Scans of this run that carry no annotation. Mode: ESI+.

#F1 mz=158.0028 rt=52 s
53.9393 0.05 | 78.9968 0.04 | 97.0074 0.30 | 106.9918 0.23 | 125.0023 1.00 | 148.0181 0.03

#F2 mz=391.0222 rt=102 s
57.0701 0.05 | 71.0855 0.08 | 149.0230 0.44 | 151.0486 0.06 | 152.0563 1.00 | 153.0417 0.04 | 153.0608 0.06 | 167.0334 0.04
303.9522 0.18 | 318.9995 0.04 | 320.9553 0.07 | 321.9612 0.05

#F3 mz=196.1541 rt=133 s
55.9346 1.00 | 115.9637 0.12 | 119.9509 0.03 | 133.9741 0.10 | 149.9611 0.06 | 167.9716 0.03 | 172.9775 0.04 | 183.9117 0.30
185.9270 0.09 | 186.9352 0.10 | 190.9249 0.04 | 190.9531 0.05 | 190.9869 0.03

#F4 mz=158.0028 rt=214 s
78.9968 0.05 | 97.0074 0.28 | 106.9916 0.25 | 125.0022 1.00 | 148.0180 0.04

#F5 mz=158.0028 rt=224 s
53.9393 0.03 | 78.9968 0.05 | 97.0073 0.28 | 106.9917 0.27 | 125.0022 1.00

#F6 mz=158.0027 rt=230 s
78.9968 0.04 | 95.0852 0.14 | 97.0073 0.28 | 106.9917 0.24 | 125.0022 1.00

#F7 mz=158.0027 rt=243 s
78.9968 0.05 | 95.0853 0.06 | 97.0073 0.26 | 106.9916 0.23 | 125.0022 1.00

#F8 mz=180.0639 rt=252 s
53.0764 0.05 | 69.0915 0.06 | 103.9479 0.08 | 133.9746 0.07 | 155.9747 0.10 | 156.9752 0.27 | 174.9851 1.00 | 180.0653 0.29

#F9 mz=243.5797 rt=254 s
115.9638 0.08 | 116.9721 0.20 | 144.0370 0.13 | 166.0452 0.13 | 195.0884 0.18 | 210.8838 0.09 | 214.0604 0.08 | 223.0676 0.18
224.9749 0.21 | 228.8934 0.11 | 232.0718 1.00 | 233.8997 0.32 | 238.8787 0.07 | 241.0769 0.31

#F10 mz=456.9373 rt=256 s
194.0800 0.64 | 208.8828 0.36 | 226.8937 0.78 | 251.0220 0.24 | 254.8884 0.47 | 267.0177 0.49 | 269.0333 0.54 | 271.0888 0.48
281.0730 1.00 | 285.0275 0.42 | 295.0126 0.38 | 299.0837 0.45 | 313.0228 0.54 | 456.9377 0.31

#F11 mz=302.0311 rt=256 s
124.0511 0.04 | 193.0718 0.07 | 194.0800 1.00 | 206.8872 0.08 | 224.8982 0.29 | 278.8726 0.11

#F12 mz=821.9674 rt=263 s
140.0165 0.04 | 156.0111 0.08 | 248.9860 0.06 | 265.9892 0.04 | 280.9763 0.26 | 329.9507 0.09 | 344.9378 0.44 | 345.9737 0.03
404.9965 0.10 | 410.9422 0.31 | 566.9534 1.00

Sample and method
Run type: pooled QC
Method: laboratory 16
Title: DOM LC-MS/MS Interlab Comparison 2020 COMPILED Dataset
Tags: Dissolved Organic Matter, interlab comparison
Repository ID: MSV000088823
